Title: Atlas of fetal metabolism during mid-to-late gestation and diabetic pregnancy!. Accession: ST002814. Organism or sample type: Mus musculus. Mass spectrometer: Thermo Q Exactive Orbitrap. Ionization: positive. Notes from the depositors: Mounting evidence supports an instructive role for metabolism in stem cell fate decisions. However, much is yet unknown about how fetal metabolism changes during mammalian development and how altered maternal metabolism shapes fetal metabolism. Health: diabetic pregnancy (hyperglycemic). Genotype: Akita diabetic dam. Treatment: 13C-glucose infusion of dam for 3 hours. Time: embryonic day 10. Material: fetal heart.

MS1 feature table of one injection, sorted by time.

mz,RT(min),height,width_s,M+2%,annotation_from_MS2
590.363,1.31,1.5e6,12,-,
509.281,1.31,7.3e5,39,-,
532.357,1.37,1.8e6,15,-,
422.594,1.37,7.3e5,25,-,
328.201,1.37,6.4e5,12,-,
430.279,1.37,5.2e5,20,-,
518.340,1.37,3.7e5,12,-,
504.325,1.41,2.4e8,20,5,
654.334,1.41,4.7e7,17,7,
487.298,1.41,6.7e6,20,-,
389.255,1.41,5.0e6,17,-,
294.862,1.41,3.2e6,14,-,
362.988,1.41,2.8e6,11,-,
72.703,1.41,2.8e6,17,-,
973.590,1.41,2.6e6,14,24,
292.193,1.41,2.6e6,11,-,
363.239,1.41,2.2e6,14,-,
263.685,1.41,2.2e6,14,-,
334.480,1.41,1.9e6,14,-,
334.731,1.41,1.6e6,14,-,
292.444,1.41,1.6e6,11,-,
990.617,1.41,1.5e6,14,-,
290.190,1.41,1.4e6,14,-,
672.344,1.41,1.4e6,17,-,
384.583,1.41,1.4e6,11,-,
405.526,1.41,1.1e6,14,-,
263.936,1.41,1.1e6,11,-,
72.815,1.41,9.2e5,14,-,
434.034,1.41,8.8e5,17,-,
359.484,1.41,8.3e5,11,-,
405.275,1.41,8.3e5,14,-,
359.735,1.41,7.3e5,17,-,
491.797,1.41,7.2e5,25,-,
347.428,1.41,6.4e5,14,-,
391.496,1.41,6.4e5,14,-,
288.689,1.41,6.3e5,11,-,
433.784,1.41,5.6e5,11,-,
478.976,1.41,4.9e5,17,-,
850.254,1.41,4.8e5,14,-,
463.784,1.41,4.5e5,20,-,
792.631,1.41,4.5e5,14,-,
126.080,1.41,4.3e5,14,-,
412.307,1.41,4.1e5,11,-,
404.064,1.41,3.5e5,11,-,
638.339,1.46,2.2e7,20,7,
441.789,1.46,5.4e6,17,-,
256.851,1.46,4.8e6,22,-,
351.244,1.46,4.6e6,22,-,
637.306,1.46,3.1e6,17,-,
621.311,1.46,2.9e6,17,-,
445.637,1.46,2.6e6,14,-,
583.379,1.46,2.5e6,17,-,
801.555,1.46,1.9e6,17,-,
434.781,1.46,1.8e6,22,-,
483.648,1.46,1.6e6,20,-,
628.197,1.46,1.2e6,17,39,
702.215,1.46,1.2e6,17,53,
680.482,1.46,1.2e6,20,-,
70.926,1.46,1.2e6,17,-,
350.208,1.46,1.2e6,14,-,
383.765,1.46,1.1e6,25,-,
540.428,1.46,1.1e6,22,-,
350.572,1.46,7.8e5,14,-,
544.365,1.46,7.7e5,19,-,
336.569,1.46,7.6e5,27,-,
776.234,1.46,7.5e5,20,63,
427.266,1.46,7.4e5,20,-,
568.459,1.46,5.8e5,14,-,
379.210,1.46,5.6e5,8,-,
504.275,1.46,5.5e5,11,-,
381.257,1.46,5.2e5,20,-,
374.579,1.46,5.2e5,22,-,
554.177,1.46,5.0e5,11,-,
540.365,1.46,4.7e5,19,-,
576.371,1.46,4.6e5,22,-,
521.658,1.46,4.5e5,14,-,
663.455,1.46,4.4e5,14,-,
686.185,1.46,4.4e5,11,-,
506.256,1.46,4.3e5,11,-,
578.041,1.46,4.2e5,14,-,
412.768,1.46,4.2e5,14,-,
71.037,1.46,4.0e5,11,-,
498.806,1.46,3.8e5,14,-,
484.790,1.46,3.3e5,22,-,
462.541,1.46,3.3e5,8,-,
502.318,1.51,6.9e7,19,-,
768.571,1.51,1.2e7,16,15,
485.291,1.51,1.0e7,19,-,
384.773,1.51,9.5e6,22,-,
300.200,1.51,5.5e6,22,-,
782.572,1.51,5.0e6,22,-,
758.571,1.51,4.1e6,25,27,PC 34:2; C42H80NO8P [M+H]+
918.579,1.51,3.8e6,16,20,
902.584,1.51,3.3e6,19,32,
784.588,1.51,2.8e6,22,-,
526.363,1.51,2.8e6,17,-,
806.572,1.51,2.7e6,22,-,
452.323,1.51,1.6e6,25,-,
900.569,1.51,1.4e6,16,-,
780.556,1.51,1.1e6,19,-,
527.339,1.51,1.1e6,19,-,
832.587,1.51,9.5e5,22,-,
419.317,1.51,8.6e5,19,-,
467.281,1.51,8.2e5,19,-,
834.602,1.51,7.5e5,14,-,
391.285,1.51,6.7e5,25,-,
724.968,1.51,6.5e5,19,-,
504.442,1.51,6.4e5,20,-,
667.952,1.51,5.9e5,17,-,
85.396,1.51,5.8e5,16,-,
419.776,1.51,5.3e5,30,-,
504.028,1.51,5.3e5,17,-,
754.540,1.51,4.8e5,22,-,
430.962,1.51,4.8e5,14,-,
504.852,1.51,4.7e5,11,-,
704.524,1.51,4.5e5,16,-,
149.096,1.51,4.0e5,11,-,
376.343,1.51,3.9e5,50,-,
440.782,1.51,3.6e5,11,-,
420.766,1.51,3.2e5,17,-,
664.460,1.51,3.1e5,11,-,
435.396,1.51,3.1e5,14,-,
766.556,1.55,6.2e6,19,-,
390.322,1.55,3.9e6,24,31,
808.587,1.55,2.5e6,19,-,
299.259,1.55,2.3e6,16,-,
450.380,1.55,2.2e6,19,-,
362.760,1.55,2.0e6,24,-,
310.311,1.55,2.0e6,22,-,
732.555,1.55,1.9e6,22,-,
756.556,1.55,1.8e6,22,-,
916.564,1.55,1.7e6,19,-,
373.296,1.55,1.5e6,19,-,
599.392,1.55,1.4e6,19,-,
810.602,1.55,1.3e6,25,-,PC 38:4; C46H84NO8P [M+H]+
379.249,1.55,1.2e6,19,-,
591.584,1.55,1.2e6,22,-,
284.295,1.55,1.2e6,19,-,
730.540,1.55,1.1e6,22,-,
468.193,1.55,1.0e6,19,-,
668.455,1.55,8.0e5,19,-,
286.238,1.55,7.5e5,22,-,
451.165,1.55,7.4e5,19,-,
830.572,1.55,7.2e5,19,-,
278.187,1.55,7.0e5,22,-,
337.202,1.55,6.9e5,22,-,
504.198,1.55,6.5e5,16,-,
399.252,1.55,6.4e5,19,-,
444.333,1.55,6.2e5,13,-,
557.506,1.55,6.0e5,27,-,
392.771,1.55,5.8e5,16,-,
338.343,1.55,5.6e5,22,-,
742.555,1.55,5.3e5,19,-,
400.307,1.55,5.2e5,11,-,
522.251,1.55,5.0e5,14,-,
322.195,1.55,5.0e5,22,-,
488.360,1.55,4.9e5,19,-,
589.568,1.55,4.8e5,22,-,
282.247,1.55,4.7e5,22,-,
471.308,1.55,4.7e5,19,-,
133.101,1.55,4.7e5,16,-,
686.576,1.55,4.5e5,19,-,
426.344,1.55,4.3e5,13,-,
484.386,1.55,4.2e5,19,-,
730.422,1.55,4.0e5,11,-,
666.450,1.55,3.9e5,22,-,
561.366,1.55,3.9e5,14,-,
394.354,1.55,3.7e5,13,-,
558.509,1.55,3.7e5,11,-,
420.348,1.55,3.5e5,11,-,
482.407,1.55,3.1e5,14,-,
282.280,1.60,2.7e8,24,2,
280.264,1.60,2.6e8,24,-,
563.553,1.60,9.3e7,22,8,
561.537,1.60,6.7e7,22,-,
297.291,1.60,2.9e7,24,2,C18H37N2O+
537.537,1.60,1.5e7,22,7,C34H69N2O2+
559.521,1.60,1.4e7,22,-,
299.306,1.60,1.4e7,24,-,
263.238,1.60,8.4e6,24,-,C18H31O+
466.177,1.60,6.7e6,19,-,
535.521,1.60,5.5e6,19,-,
416.229,1.60,2.1e6,16,-,
271.228,1.60,1.9e6,19,-,
265.253,1.60,1.4e6,27,-,
288.254,1.60,1.3e6,22,-,
422.349,1.60,1.2e6,22,-,
392.338,1.60,1.1e6,22,-,
375.312,1.60,1.1e6,22,-,
317.233,1.60,1.1e6,16,-,
585.376,1.60,1.0e6,19,-,
357.301,1.60,9.7e5,19,-,
355.285,1.60,8.9e5,19,-,
442.339,1.60,8.2e5,19,-,
331.248,1.60,8.2e5,19,-,
313.238,1.60,8.1e5,16,-,
382.281,1.60,7.4e5,16,-,
525.355,1.60,7.0e5,22,-,
281.249,1.60,7.0e5,19,-,
198.186,1.60,6.8e5,30,-,
286.275,1.60,6.7e5,19,-,
474.235,1.60,6.4e5,16,-,
890.501,1.60,6.0e5,11,-,
500.381,1.60,6.0e5,13,-,
184.170,1.60,5.7e5,27,-,
295.275,1.60,5.6e5,24,-,
440.323,1.60,5.2e5,22,-,
247.243,1.60,5.1e5,19,-,
279.160,1.60,4.9e5,33,-,
70.569,1.60,4.8e5,24,-,
70.065,1.60,4.8e5,30,-,
295.228,1.60,4.7e5,13,-,
196.170,1.60,4.4e5,27,-,
253.217,1.60,4.2e5,19,-,
570.460,1.60,3.7e5,11,-,
279.233,1.60,3.6e5,19,-,
430.245,1.60,3.6e5,14,-,
438.380,1.60,3.4e5,22,-,
212.201,1.60,3.1e5,19,-,
404.208,1.64,1.2e8,19,4,C22H30NO6+
387.181,1.64,3.2e7,19,4,
316.322,1.64,3.0e7,24,3,C19H42NO2+
256.264,1.64,1.8e7,27,-,
298.275,1.64,1.4e7,22,-,
278.249,1.64,1.0e7,22,15,
243.184,1.64,1.0e7,27,-,
387.194,1.64,6.4e6,22,19,
228.233,1.64,3.9e6,24,-,
509.505,1.64,2.7e6,22,-,
267.123,1.64,2.4e6,19,-,
485.360,1.64,2.4e6,16,-,
282.296,1.64,1.7e6,24,-,
282.228,1.64,1.6e6,24,-,
280.280,1.64,1.5e6,19,-,
245.227,1.64,1.5e6,24,-,
280.213,1.64,1.4e6,24,-,
384.297,1.64,1.4e6,19,-,
280.277,1.64,1.1e6,16,-,
270.244,1.64,1.1e6,22,-,
303.217,1.64,1.1e6,14,-,
418.187,1.64,9.8e5,19,-,
121.064,1.64,9.6e5,19,-,
269.212,1.64,9.4e5,14,-,
282.403,1.64,9.4e5,22,-,
668.464,1.64,9.1e5,16,-,
511.522,1.64,8.9e5,19,-,
105.071,1.64,8.1e5,16,-,
280.386,1.64,7.8e5,22,-,
313.144,1.64,7.4e5,27,-,
362.291,1.64,7.3e5,22,-,
399.145,1.64,6.7e5,19,-,
790.382,1.64,6.3e5,11,-,
385.165,1.64,6.0e5,16,-,
302.233,1.64,5.8e5,19,-,
288.340,1.64,5.6e5,24,-,
282.216,1.64,5.5e5,24,-,
267.196,1.64,5.2e5,19,-,
280.200,1.64,5.1e5,22,-,
254.248,1.64,4.9e5,22,-,
83.085,1.64,4.6e5,22,-,
299.223,1.64,4.1e5,16,-,
210.186,1.64,4.1e5,16,-,
331.285,1.64,4.0e5,27,-,
464.197,1.64,3.8e5,19,-,
71.086,1.64,3.7e5,16,-,
563.406,1.64,3.4e5,11,-,
304.249,1.64,3.1e5,19,-,
419.171,1.69,1.8e7,19,5,C22H27O8+
420.203,1.69,1.3e7,19,4,C22H30NO7+
316.285,1.69,1.2e7,19,-,
219.188,1.69,1.2e7,16,-,
296.259,1.69,1.1e7,22,-,
436.198,1.69,1.0e7,19,4,C22H30NO8+
283.118,1.69,8.0e6,22,-,
403.176,1.69,7.7e6,19,-,
314.270,1.69,7.1e6,19,-,
294.243,1.69,5.6e6,24,-,
316.213,1.69,3.9e6,16,-,
312.254,1.69,3.1e6,22,-,
310.238,1.69,2.5e6,22,-,
272.186,1.69,2.3e6,14,-,
293.192,1.69,2.3e6,30,-,
200.202,1.69,2.2e6,19,-,
296.186,1.69,2.2e6,16,-,
292.228,1.69,2.1e6,22,-,
326.254,1.69,1.9e6,14,-,
119.049,1.69,1.6e6,22,-,
309.228,1.69,1.5e6,16,-,
280.139,1.69,1.2e6,19,-,
324.239,1.69,1.1e6,16,-,
434.182,1.69,1.1e6,27,-,
507.490,1.69,1.0e6,19,-,
544.341,1.69,9.8e5,19,-,
481.474,1.69,9.0e5,19,-,
285.207,1.69,9.0e5,16,-,
330.337,1.69,8.9e5,19,-,
326.233,1.69,8.3e5,16,-,
300.290,1.69,6.4e5,24,-,
288.161,1.69,6.2e5,19,-,
288.304,1.69,5.8e5,14,-,
105.070,1.69,5.7e5,22,-,
289.202,1.69,5.6e5,14,-,
802.577,1.69,5.6e5,11,-,
332.317,1.69,5.3e5,22,-,
291.244,1.69,5.2e5,16,-,
426.359,1.69,5.1e5,19,-,
800.562,1.69,4.9e5,16,-,
280.294,1.69,4.5e5,22,-,
282.343,1.69,4.4e5,33,-,
430.205,1.69,4.3e5,30,-,
265.108,1.69,4.1e5,16,-,
432.239,1.69,4.0e5,24,-,
479.459,1.69,3.7e5,14,-,
209.154,1.69,3.4e5,14,-,
368.302,1.69,3.2e5,19,-,
288.290,1.73,1.1e8,24,2,
401.161,1.73,6.0e6,19,-,
251.186,1.73,4.0e6,14,-,
400.343,1.73,2.1e6,19,-,
328.249,1.73,1.8e6,22,-,
282.335,1.73,1.2e6,14,-,
520.341,1.73,1.1e6,22,-,
280.319,1.73,1.1e6,14,-,
307.239,1.73,1.1e6,16,-,
308.223,1.73,1.0e6,16,-,
228.196,1.73,9.5e5,19,-,
255.160,1.73,8.3e5,14,-,
249.170,1.73,7.4e5,16,-,
268.213,1.73,7.2e5,11,-,
266.197,1.73,6.8e5,19,-,
214.181,1.73,6.6e5,19,-,
348.312,1.73,6.3e5,56,-,
199.181,1.73,6.3e5,16,-,
417.156,1.73,6.1e5,22,-,
290.212,1.73,5.8e5,16,-,
267.160,1.73,5.1e5,11,-,
522.358,1.73,4.9e5,19,-,
922.489,1.73,4.3e5,16,-,
238.121,1.73,4.3e5,16,-,
274.085,1.73,4.2e5,14,-,
183.139,1.73,4.0e5,19,-,
272.259,1.73,3.8e5,25,-,
280.327,1.73,3.7e5,19,-,
332.280,1.73,3.7e5,14,-,
398.327,1.73,3.7e5,11,-,
300.181,1.73,3.5e5,33,-,
343.200,1.73,3.3e5,39,-,
163.133,1.78,7.0e6,16,-,
186.149,1.78,3.2e6,14,-,
258.280,1.78,2.6e6,16,-,
180.160,1.78,1.9e6,16,-,
496.341,1.78,1.8e6,22,-,
276.233,1.78,1.6e6,22,-,
330.265,1.78,1.3e6,22,-,
279.094,1.78,9.4e5,16,-,
271.179,1.78,7.7e5,14,-,
200.165,1.78,7.6e5,16,-,
123.081,1.78,7.0e5,19,-,
432.281,1.78,7.0e5,11,-,
191.128,1.78,6.4e5,11,-,
288.274,1.78,6.4e5,19,-,
246.171,1.78,6.3e5,16,-,
115.076,1.78,6.2e5,19,-,
181.123,1.78,6.2e5,14,-,
262.166,1.78,6.0e5,14,-,
199.133,1.78,5.8e5,14,-,
435.166,1.78,5.6e5,16,-,
171.102,1.78,5.3e5,36,-,
329.317,1.78,5.0e5,16,-,
304.285,1.78,4.7e5,22,-,
172.170,1.78,4.5e5,14,-,
266.161,1.78,4.4e5,11,-,
248.165,1.78,4.2e5,14,-,
243.160,1.78,4.2e5,14,-,
195.138,1.78,4.0e5,22,-,
239.165,1.78,3.6e5,16,-,
111.081,1.78,3.1e5,22,-,
424.343,1.78,3.1e5,14,-,
230.249,1.82,5.2e6,16,-,
171.150,1.82,4.4e6,16,-,
469.177,1.82,1.7e6,14,-,
360.202,1.82,1.7e6,11,-,
212.165,1.82,1.5e6,22,-,
242.176,1.82,1.5e6,36,-,
155.107,1.82,1.1e6,19,-,
372.312,1.82,1.0e6,19,-,
388.255,1.82,9.7e5,11,-,
109.102,1.82,8.3e5,25,-,
215.128,1.82,7.9e5,14,-,
141.091,1.82,5.8e5,22,-,
169.123,1.82,5.0e5,22,-,
229.144,1.82,5.0e5,14,-,
210.150,1.82,5.0e5,14,-,
182.155,1.82,4.9e5,30,-,
225.113,1.82,4.3e5,14,-,
213.149,1.82,4.2e5,19,-,
370.296,1.82,3.8e5,11,-,
243.207,1.82,3.8e5,17,-,
216.197,1.82,3.8e5,14,-,
324.203,1.82,3.8e5,11,-,
